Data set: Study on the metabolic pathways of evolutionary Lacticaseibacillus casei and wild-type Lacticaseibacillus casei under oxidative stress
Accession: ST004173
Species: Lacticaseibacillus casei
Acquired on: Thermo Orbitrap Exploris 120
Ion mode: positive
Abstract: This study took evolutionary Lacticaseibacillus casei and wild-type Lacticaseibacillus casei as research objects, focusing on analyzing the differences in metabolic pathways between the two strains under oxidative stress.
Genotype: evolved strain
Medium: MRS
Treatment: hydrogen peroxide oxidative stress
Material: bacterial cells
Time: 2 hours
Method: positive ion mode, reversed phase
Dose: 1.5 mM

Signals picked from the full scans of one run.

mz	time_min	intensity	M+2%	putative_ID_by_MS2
111.0201	6.47	4.0e7	-
111.0202	6.72	4.0e7	-
256.2633	6.77	2.9e7	-	Palmitamide, C16H33NO [M+H]+
596.4003	6.85	1.9e7	-
574.3871	6.86	2.3e7	-
576.8648	6.86	1.6e7	-
552.3742	6.88	2.3e7	-
554.8518	6.89	1.9e7	-
111.0202	6.90	3.8e7	-
532.8388	6.90	1.9e7	-
530.3611	6.90	1.8e7	-
282.2790	6.91	9.4e7	2
954.6362	6.93	2.9e7	19
664.4573	6.93	2.5e7	-
959.5918	6.94	2.2e7	17
709.5151	6.94	2.0e7	-
708.5116	6.95	4.4e7	-
915.5653	6.95	2.9e7	17
663.4537	6.96	5.4e7	-	Tris(2,4-di-tert-butylphenyl)phosphate, C42H63O4P [M+H]+
680.4802	6.96	4.3e7	12
910.6097	6.96	3.7e7	17
866.5834	6.97	3.8e7	15
871.5388	6.97	3.0e7	15
532.3766	6.97	1.6e7	-
822.5572	6.98	3.1e7	13
827.5128	6.99	3.1e7	14
317.2325	7.00	7.6e7	7
358.2590	7.00	5.7e7	6
335.2430	7.00	4.0e7	6
783.4865	7.00	2.6e7	13
778.5310	7.00	1.9e7	15
958.6672	7.02	2.3e7	18
100.0756	7.02	2.2e7	-
739.4603	7.02	1.9e7	12
919.5962	7.04	2.2e7	16
914.6407	7.04	4.2e7	16
870.6146	7.07	5.8e7	14
875.5700	7.07	3.0e7	16
826.5884	7.09	7.5e7	13
831.5440	7.09	3.9e7	14
782.5621	7.11	7.7e7	12
787.5174	7.11	4.2e7	13
738.5360	7.13	7.6e7	11
743.4915	7.13	4.0e7	12
545.3446	7.15	2.2e7	7
699.4651	7.15	3.3e7	11
694.5098	7.16	5.4e7	10	C36H72NO11+
501.3185	7.16	2.1e7	7
650.4837	7.18	3.5e7	8	C34H68NO10+
655.4391	7.18	2.6e7	9
685.4354	7.19	2.7e7	13
606.4574	7.20	1.8e7	8
611.4127	7.20	1.6e7	8
90.5069	7.28	2.4e7	-
90.5069	7.31	8.1e7	-
91.5046	7.32	4.0e7	-
111.5188	7.34	1.9e7	-
284.9107	7.34	2.0e7	-
91.5046	7.35	8.4e7	-
112.5198	7.35	2.7e7	-
111.0201	7.35	9.5e8	5
112.0178	7.35	3.7e8	4
90.5069	7.35	2.3e8	6
184.9854	7.35	1.2e8	42
131.5334	7.35	8.6e7	-
111.5216	7.35	8.0e7	-
99.5122	7.35	5.8e7	-
207.0174	7.35	4.3e7	40
100.5099	7.35	2.3e7	-
165.9909	7.35	1.8e7	43
91.5048	7.36	8.3e7	-
139.9878	7.36	3.5e7	43
132.5311	7.36	3.3e7	-
91.0086	7.36	1.6e7	-
89.0083	7.36	1.7e7	-
111.5190	7.37	5.6e7	-
91.0058	7.37	2.2e7	-
109.5216	7.37	1.7e7	-
81.5205	7.37	1.8e8	-
167.0127	7.37	1.9e7	-
102.0338	7.38	1.6e8	3
90.5258	7.38	3.1e7	-
122.5471	7.38	1.7e7	-
91.5046	7.38	6.6e7	-
81.5205	7.39	1.8e8	-
102.5354	7.39	1.5e7	-
100.0757	7.46	1.6e7	-
81.5206	7.52	2.0e7	-
111.0202	7.67	2.2e7	-
111.0202	7.73	1.7e7	-
89.5068	7.90	1.6e7	-
89.5067	7.95	2.1e7	-
89.5067	7.98	2.3e7	-
